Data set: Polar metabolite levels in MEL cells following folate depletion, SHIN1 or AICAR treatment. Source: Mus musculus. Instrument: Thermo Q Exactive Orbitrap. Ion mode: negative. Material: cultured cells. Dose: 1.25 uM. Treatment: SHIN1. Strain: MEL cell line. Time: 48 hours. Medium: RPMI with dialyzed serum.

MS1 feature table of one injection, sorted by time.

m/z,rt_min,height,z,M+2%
528.272,1.85,6.4e4,-,-
239.059,1.88,8.4e5,-,-
646.615,1.88,5.8e5,1,13
205.159,1.88,5.6e5,1,-
303.144,1.88,4.4e5,1,-
223.028,1.88,2.6e5,-,-
299.259,1.88,1.5e5,-,-
240.058,1.88,1.1e5,-,-
645.306,1.88,9.9e4,-,-
303.233,1.88,9.8e4,-,-
807.562,1.88,9.4e4,-,-
343.170,1.88,8.5e4,-,-
241.056,1.88,7.2e4,-,-
301.217,1.88,6.4e4,-,-
291.124,1.88,6.3e4,-,-
233.154,1.88,6.1e4,-,-
199.170,1.90,5.1e5,1,-
168.989,1.90,2.7e5,-,-
219.175,1.90,2.5e5,1,-
277.144,1.90,2.4e5,1,-
621.306,1.90,1.8e5,-,-
643.290,1.90,1.3e5,-,-
297.146,1.90,1.2e5,-,-
212.979,1.90,1.1e5,-,-
271.227,1.90,1.0e5,-,-
522.283,1.90,7.5e4,-,-
213.186,1.90,6.5e4,-,-
623.322,1.90,6.4e4,-,-
236.096,1.90,6.2e4,-,-
309.025,1.93,4.9e5,1,-
294.179,1.93,1.5e5,-,-
299.201,1.93,1.3e5,-,-
269.139,1.95,4.0e5,1,-
619.290,1.95,2.0e5,1,-
193.090,1.95,1.9e5,-,-
595.289,1.95,7.1e4,-,-
463.089,1.95,6.5e4,-,-
599.320,1.97,7.8e5,1,-
597.304,1.97,7.2e5,1,-
407.083,1.97,1.9e5,-,-
496.267,1.97,1.5e5,-,-
268.046,1.97,1.1e5,-,-
221.154,1.97,1.0e5,-,-
464.314,1.97,9.2e4,-,-
447.095,1.97,8.0e4,-,-
211.134,1.97,7.9e4,-,-
524.298,1.97,7.6e4,-,-
437.267,1.97,6.9e4,-,-
604.325,1.97,6.4e4,-,-
185.154,2.00,5.2e5,1,-
282.207,2.00,4.2e5,1,-
242.030,2.00,3.1e5,-,-
571.289,2.00,2.5e5,1,-
478.293,2.00,2.4e5,1,-
435.095,2.00,1.8e5,-,-
282.025,2.00,1.2e5,-,-
467.277,2.00,8.9e4,-,-
268.191,2.00,8.0e4,-,-
480.310,2.00,7.6e4,-,-
582.341,2.02,6.6e5,1,-
214.035,2.02,3.7e5,-,-
584.357,2.02,3.7e5,1,-
253.144,2.02,2.0e5,-,-
452.278,2.02,1.8e5,-,-
331.030,2.02,1.1e5,-,-
421.164,2.02,9.8e4,-,-
335.140,2.02,9.2e4,-,-
263.140,2.02,8.6e4,-,-
166.040,2.05,5.0e5,-,-
254.030,2.05,4.1e5,-,-
149.009,2.05,3.4e5,-,-
409.236,2.05,2.9e5,1,-
460.165,2.05,1.7e5,-,-
435.251,2.05,1.6e5,-,-
436.283,2.05,1.5e5,-,-
197.049,2.05,1.0e5,-,-
155.107,2.05,9.4e4,-,-
568.362,2.05,7.9e4,-,-
296.041,2.05,7.7e4,-,-
407.220,2.05,7.6e4,-,-
329.233,2.05,6.9e4,-,-
270.207,2.05,6.6e4,-,-
450.262,2.05,6.5e4,-,-
201.149,2.05,6.4e4,-,-
498.289,2.07,4.8e5,1,-
554.310,2.07,2.2e5,1,-
482.253,2.07,2.2e5,-,-
255.014,2.07,2.1e5,-,-
542.345,2.07,2.1e5,1,-
433.079,2.07,1.5e5,-,-
763.564,2.07,1.2e5,1,-
377.072,2.07,8.9e4,-,-
580.326,2.07,7.5e4,-,-
494.253,2.07,7.4e4,-,-
395.257,2.07,6.9e4,-,-
235.121,2.07,6.4e4,-,-
569.273,2.07,6.1e4,-,-
192.049,2.09,9.6e5,1,-
243.014,2.09,8.6e5,1,-
316.031,2.09,2.7e5,-,-
